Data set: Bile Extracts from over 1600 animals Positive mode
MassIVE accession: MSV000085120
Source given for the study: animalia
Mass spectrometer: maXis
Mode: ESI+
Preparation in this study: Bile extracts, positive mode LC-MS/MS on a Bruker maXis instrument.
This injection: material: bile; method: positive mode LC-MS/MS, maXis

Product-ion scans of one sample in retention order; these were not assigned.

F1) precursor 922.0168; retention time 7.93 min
strong (>30%): 922.016
medium (5-30%): 107.969 135.001 146.894 200.950 222.098 226.957 301.141 310.930 516.907 542.403 666.456 677.991 725.449 789.919

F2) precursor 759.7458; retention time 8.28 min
strong (>30%): 184.073 391.363
medium (5-30%): 216.926 392.367 393.296
weak (<5%): 125.002 185.066 226.952 360.321 393.372

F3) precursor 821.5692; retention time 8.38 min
strong (>30%): 184.072
medium (5-30%): 104.108 158.967 162.050 185.075 186.071 200.946 218.925 226.941 354.895 410.855 570.452 570.517 571.525 640.595 694.515 695.515 753.563 754.540 754.601 755.591 765.608

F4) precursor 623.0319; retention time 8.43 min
strong (>30%): 477.995 540.006 623.030
medium (5-30%): 204.970 226.951 248.983 289.938 289.955 329.961 331.953 333.957 351.959 352.941 353.961 393.967 413.978 415.971 455.983 475.996 476.992 541.003 558.016

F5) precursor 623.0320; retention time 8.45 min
strong (>30%): 455.991 477.992 540.001 558.017 623.029
medium (5-30%): 125.991 226.951 247.933 269.941 287.945 289.939 290.934 331.950 336.948 351.944 352.934 393.968 413.970 415.966 457.982 475.991 541.012

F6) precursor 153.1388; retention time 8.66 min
strong (>30%): 153.140
medium (5-30%): 111.093 125.107
weak (<5%): 96.078 125.072 126.104 144.094

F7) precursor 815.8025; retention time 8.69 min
strong (>30%): 184.072 419.394
medium (5-30%): 420.398
weak (<5%): 185.075 420.333 421.400

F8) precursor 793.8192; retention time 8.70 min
strong (>30%): 397.413 398.415
medium (5-30%): 184.073 186.224 399.419
weak (<5%): 146.982 185.075 186.074 187.231 200.950 216.914 226.955 260.951 398.340 504.852 666.475 737.501

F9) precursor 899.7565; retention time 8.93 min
strong (>30%): 226.951 319.221 897.750 899.768
medium (5-30%): 158.964 184.069 216.924 245.228 321.183 321.241 352.894 352.919 378.830 420.878 580.550 613.449 613.491 614.440 615.489 616.497 641.505 643.523

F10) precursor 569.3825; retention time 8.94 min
strong (>30%): 569.384
medium (5-30%): 158.966 226.887 226.953 401.190
weak (<5%): 216.918 311.304 402.164

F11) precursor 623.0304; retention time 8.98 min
strong (>30%): 226.952 393.960 475.993 477.981 540.008 623.030
medium (5-30%): 158.963 216.922 287.950 309.950 329.960 331.951 349.963 351.960 352.950 413.974 415.951 455.977 457.992 539.886 541.001 558.016

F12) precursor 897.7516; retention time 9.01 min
strong (>30%): 226.951 319.225 897.755
medium (5-30%): 95.092 104.110 158.965 216.922 218.915 320.224 321.241 336.909 352.900 362.921 370.787 420.882 488.823 579.524 615.446 641.502 643.535 644.539 779.605

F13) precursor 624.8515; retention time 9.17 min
strong (>30%): 622.029
medium (5-30%): 158.961 176.064 216.923 226.952 393.976 475.986 477.989 540.005 557.994 623.036
weak (<5%): 200.955 218.921 248.983 269.922 289.936 413.980 415.971 455.970 539.914 541.013

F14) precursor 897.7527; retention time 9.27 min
strong (>30%): 319.221 897.749
medium (5-30%): 320.217 321.239 322.240 613.482 615.491 641.510 643.498
weak (<5%): 158.967 216.917 226.936 319.164 354.899 579.532 580.538 613.413 614.490 616.477 642.456 642.507 643.441

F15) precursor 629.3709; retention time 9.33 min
strong (>30%): 629.369
medium (5-30%): 158.962 200.942 218.918 226.951 261.049
weak (<5%): 176.034 218.854 242.844 244.980 296.998 300.914 327.212 347.178 357.151 373.237 627.566

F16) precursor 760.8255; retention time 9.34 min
strong (>30%): 216.923 226.952
medium (5-30%): 135.004 158.965 184.075 200.943 218.921 226.916 264.251 294.941 304.944 328.904 352.881 362.905 420.825 420.888 452.866 760.836
weak (<5%): 218.884 244.973 286.036 294.919

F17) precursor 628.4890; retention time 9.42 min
strong (>30%): 560.501 561.503
medium (5-30%): 218.920 226.951 562.505
weak (<5%): 158.963 200.949 216.924 227.960 561.355 562.433

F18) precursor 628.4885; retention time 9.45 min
strong (>30%): 560.499 561.507
medium (5-30%): 158.964 162.046 184.979 216.923 218.921 226.952 227.951 560.366 561.340 562.509 569.402
weak (<5%): 352.900 561.424

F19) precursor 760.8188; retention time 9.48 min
strong (>30%): 216.922 226.949
medium (5-30%): 134.997 158.961 162.048 218.909 252.877 270.972 284.925 286.920 294.940 336.927 342.853 352.889 353.905 354.884 362.910 420.874
weak (<5%): 200.953

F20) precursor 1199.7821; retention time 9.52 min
strong (>30%): 1199.785
medium (5-30%): 1197.773
weak (<5%): 219.181 225.044 239.090 281.048 296.108 299.055 355.059 358.990 429.102 503.095 1196.733 1197.701

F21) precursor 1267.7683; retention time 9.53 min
strong (>30%): 1199.787 1200.787 1201.761
medium (5-30%): 1199.462 1199.663 1200.370 1200.722 1201.658 1202.812
weak (<5%): 188.834 1197.776 1199.557 1200.553

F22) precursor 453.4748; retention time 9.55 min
strong (>30%): 214.251 453.474
medium (5-30%): 186.220 215.253 242.283
weak (<5%): 187.225 214.170 229.224 243.286 257.255

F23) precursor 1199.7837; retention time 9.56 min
strong (>30%): 1199.775
medium (5-30%): 226.949 359.023
weak (<5%): 218.917 239.086 240.092 299.059 315.018 355.080 356.062 369.128 429.087 430.930 472.906 730.316 1197.761

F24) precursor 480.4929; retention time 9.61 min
strong (>30%): 186.220 268.299 269.301 480.491
medium (5-30%): 158.962 187.222 216.920
weak (<5%): 111.116 130.156 168.134 206.889 214.233 229.231

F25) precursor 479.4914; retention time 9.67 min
strong (>30%): 186.222 268.296 479.487
medium (5-30%): 158.965 187.223 216.921 226.946 229.215 269.303 270.315
weak (<5%): 97.101 111.121 125.134 135.001 176.067 184.161 186.175 188.227 208.890 218.911 240.265

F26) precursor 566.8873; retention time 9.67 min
strong (>30%): 158.964 226.950
weak (<5%): 107.962 209.119 284.288 363.822 523.389

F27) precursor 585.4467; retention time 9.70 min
strong (>30%): 129.090 134.998 158.957 165.123 174.009 175.032 176.068 206.877 208.879 214.200 216.921 218.918 226.914 226.936 267.822 367.292 529.395 547.485 582.596 583.498

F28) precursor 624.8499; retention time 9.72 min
strong (>30%): 158.962 216.921 226.953 622.031 623.035
medium (5-30%): 200.952 218.920 226.905 227.961 327.238 349.956 351.964 393.954 393.982 413.970 475.990 477.992 540.004 541.030 558.030 621.957 622.923

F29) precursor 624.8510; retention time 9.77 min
strong (>30%): 158.962 216.922 226.946 622.023
medium (5-30%): 134.996 158.925 200.949 218.922 331.957 393.975 455.963 455.992 457.988 475.994 477.991 540.004 541.017 558.013 623.030
weak (<5%): 208.963 417.947 621.897

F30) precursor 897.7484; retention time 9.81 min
strong (>30%): 226.950 319.221 897.754
medium (5-30%): 158.966 200.950 216.921 218.923 270.970 294.927 320.227 352.888 354.894 362.931 420.869 422.870 559.507 613.469 615.491 641.508 642.472
weak (<5%): 321.236 614.472

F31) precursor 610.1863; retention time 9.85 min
strong (>30%): 167.055 200.949 239.092 240.097 285.009 299.060 303.024 327.224 355.065 356.067 418.994
medium (5-30%): 135.002 158.965 241.092 283.259 286.009 300.063 325.206 355.024 357.057 373.085 419.983

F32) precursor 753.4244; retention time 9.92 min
strong (>30%): 685.434 686.442
medium (5-30%): 216.922 218.922 226.954 685.279 686.396 687.406 687.451
weak (<5%): 270.981 284.927 342.881 352.888 495.262 551.304 607.385 608.402 685.178 685.226 686.243 686.308 687.300

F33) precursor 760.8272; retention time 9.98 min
strong (>30%): 158.965 216.920 226.952
medium (5-30%): 100.108 101.072 102.055 135.003 161.024 184.076 200.955 216.879 218.915 227.939 351.235 352.884 354.888 420.884 633.493
weak (<5%): 162.055 294.948 295.939 634.470

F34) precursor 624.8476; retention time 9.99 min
strong (>30%): 158.966 216.924 226.952 622.030
medium (5-30%): 218.916 477.985 539.999 541.021 557.993 602.009 623.008 623.042
weak (<5%): 171.098 176.061 217.922 226.880 269.921 270.982 283.258 287.944 352.936 413.975

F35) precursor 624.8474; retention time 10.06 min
strong (>30%): 158.963 216.920 226.952 622.030
medium (5-30%): 216.878 218.900 218.925 294.941 349.948 393.976 475.992 477.979 540.002 558.009 622.949 623.009
weak (<5%): 269.252 271.938 352.882 413.983 455.989 621.832

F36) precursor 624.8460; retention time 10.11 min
strong (>30%): 158.965 216.918 226.948 622.023
medium (5-30%): 125.984 200.945 216.886 218.920 226.909 270.978 284.909 289.945 352.867 393.955 455.978 476.001 477.985 540.011 557.983 558.015 622.963 623.027

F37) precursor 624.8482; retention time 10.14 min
strong (>30%): 158.962 216.919 226.953 622.026
medium (5-30%): 200.949 218.918 352.881 393.957 475.995 477.988 540.001 557.970 558.018 621.936 623.017
weak (<5%): 135.008 212.912 226.847 292.848 455.996 479.002 540.997

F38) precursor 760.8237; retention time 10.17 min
strong (>30%): 216.924 226.949
medium (5-30%): 158.967 216.872 218.922 226.890 270.969 294.948 352.895 354.906 420.885
weak (<5%): 200.946 221.000 227.943 228.944 284.906 286.046 295.048 352.842 354.795 422.863 632.519

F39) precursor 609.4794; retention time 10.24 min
strong (>30%): 327.225
medium (5-30%): 200.952 283.261 328.226 609.483
weak (<5%): 135.004 226.947 284.255 329.219

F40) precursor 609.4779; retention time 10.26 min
strong (>30%): 327.224
medium (5-30%): 135.003 200.950 283.260 328.225 609.478
weak (<5%): 329.226

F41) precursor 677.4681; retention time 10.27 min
strong (>30%): 327.223 609.486
medium (5-30%): 200.951 226.951 270.980 328.230 610.484
weak (<5%): 135.003 202.991 262.930 328.159 329.234 336.924 495.268 609.368 610.357 611.417 611.495 675.495

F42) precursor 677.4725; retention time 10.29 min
strong (>30%): 200.954 327.224 609.481
medium (5-30%): 135.001 200.916 218.907 226.954 270.973 328.224 495.261 609.355 610.481
weak (<5%): 158.935 336.940 413.281 493.337 610.391 675.628

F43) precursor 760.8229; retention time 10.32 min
strong (>30%): 216.920 226.951
medium (5-30%): 158.962 218.923 270.984 284.912 294.949 336.931 352.866 352.895 354.863 420.889 430.902
weak (<5%): 135.000 184.081 200.958 202.991 216.983 287.963 354.898 362.925 430.824

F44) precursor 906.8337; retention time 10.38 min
strong (>30%): 226.951
medium (5-30%): 158.966 216.924 270.968 294.941 362.924 430.915 498.911
weak (<5%): 162.057 208.017 226.878 227.962 228.950 295.010 298.022 546.897 566.886 704.975 757.491

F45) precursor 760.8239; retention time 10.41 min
strong (>30%): 216.922 226.951
medium (5-30%): 158.964 176.070 218.918 270.977 294.926 296.994 352.894 354.906 362.919 420.881 663.980
weak (<5%): 227.954 284.996 287.001 353.902 474.928 490.970 492.991 591.508 627.017

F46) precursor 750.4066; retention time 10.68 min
strong (>30%): 709.382 710.384 711.381
medium (5-30%): 135.004 216.928 226.947 270.976 616.553 711.271 712.384
weak (<5%): 158.957 218.917 244.975 294.928 298.017 302.017 617.557 693.352 709.135 710.214 711.223 713.353

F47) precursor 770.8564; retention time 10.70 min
strong (>30%): 226.952
medium (5-30%): 158.962 294.938 362.922 430.910
weak (<5%): 135.000 159.970 227.949 270.982 363.925

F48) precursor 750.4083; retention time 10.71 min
strong (>30%): 709.384 710.382 711.378
medium (5-30%): 135.005 158.957 216.923 218.920 226.930 226.953 270.973 474.944 616.557 693.353 710.293 712.384
weak (<5%): 162.049 216.904 227.957 270.911 271.985 284.878 341.997

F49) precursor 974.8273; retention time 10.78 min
strong (>30%): 226.952 362.928 430.915
medium (5-30%): 158.961 226.912 294.934 352.892 498.907 566.893
weak (<5%): 123.098 216.922 227.900 227.962 297.148 298.009 364.092 490.956 498.834 499.908 634.898 702.857 836.623

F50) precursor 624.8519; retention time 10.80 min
strong (>30%): 158.964 216.924 226.950 540.022 622.038
medium (5-30%): 134.998 176.063 200.948 214.019 218.920 227.958 234.918 290.009 310.939 413.982 476.006 477.995 539.957 541.008 621.973 622.977 623.030

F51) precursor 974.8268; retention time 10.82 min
strong (>30%): 226.951 362.928 430.913
medium (5-30%): 158.966 294.875 294.938 298.026 363.928 367.085 498.877 498.911 566.889 634.874 702.866
weak (<5%): 175.025 176.076 216.917 236.983 295.948 396.952 561.301 566.811

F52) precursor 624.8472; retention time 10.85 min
strong (>30%): 158.963 216.924 226.953 622.031
medium (5-30%): 135.003 158.923 184.982 200.951 217.924 218.913 226.904 270.983 352.886 356.061 413.951 455.963 477.988 539.990 621.904 623.039
weak (<5%): 351.962 393.980

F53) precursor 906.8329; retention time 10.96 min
strong (>30%): 226.951 362.927
medium (5-30%): 158.965 226.908 294.938 430.909
weak (<5%): 176.064 216.926 227.949 243.952 256.967 301.008 364.973 430.850 498.870 498.911 536.082 638.474 702.850

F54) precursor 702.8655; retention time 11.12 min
strong (>30%): 158.966 226.951
medium (5-30%): 362.921
weak (<5%): 162.056 227.955 294.929 430.912

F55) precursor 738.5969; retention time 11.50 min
strong (>30%): 226.951 670.610 671.611
medium (5-30%): 135.004 158.969 670.480 671.531 672.596 672.638 674.570 674.616
weak (<5%): 262.966 270.980 468.969 671.457

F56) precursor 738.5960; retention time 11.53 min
strong (>30%): 670.611 671.614
medium (5-30%): 135.000 158.964 226.953 244.966 671.524 672.611 674.611
weak (<5%): 220.141 270.980 399.046 434.961 477.950 670.415

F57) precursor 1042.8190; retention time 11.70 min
strong (>30%): 226.954 362.923 430.913
medium (5-30%): 158.963 227.952 270.992 294.938 295.944 362.848 430.845 431.925 498.907 566.893 634.858 634.885 636.905 702.855
weak (<5%): 177.005 298.027 447.981 472.300 540.888

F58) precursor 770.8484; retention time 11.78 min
strong (>30%): 226.950
medium (5-30%): 158.965 227.960 294.939 362.923 430.911
weak (<5%): 135.002 270.984 280.997 295.937 431.907

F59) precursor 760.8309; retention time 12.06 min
strong (>30%): 216.924 226.949
medium (5-30%): 134.999 135.021 158.964 268.959 270.976 352.888 362.918 689.562 690.561
weak (<5%): 134.019 189.830 218.903 243.086 287.956 420.872 420.947 430.923 492.021 553.053 690.642

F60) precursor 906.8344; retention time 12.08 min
strong (>30%): 226.950 362.923
medium (5-30%): 158.961 294.940 430.913 498.883
weak (<5%): 162.046 216.926 218.913 226.887 227.950 294.884 312.028 362.852 363.922 367.031 430.850 431.923 432.894 566.877 624.855 634.835

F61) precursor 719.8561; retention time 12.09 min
strong (>30%): 226.951
medium (5-30%): 107.965 135.000 158.966 162.984 175.033 176.066 200.940 243.942 270.976 294.931 311.933 311.996 312.038 362.932 379.891 380.942 430.837 430.891 587.313

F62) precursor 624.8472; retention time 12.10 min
strong (>30%): 158.961 216.921 226.947 540.001 622.029
medium (5-30%): 158.937 200.954 216.833 216.877 217.938 218.041 218.913 227.962 294.940 352.869 393.970 417.008 455.986 477.987 558.007 622.948 623.029

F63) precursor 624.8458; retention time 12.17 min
strong (>30%): 158.965 216.922 226.949 622.026
medium (5-30%): 200.950 218.918 294.941 333.948 475.996 477.968 539.994 558.011 623.015
weak (<5%): 200.924 217.927 287.907 331.954 352.892 413.967 414.978 455.981 622.902
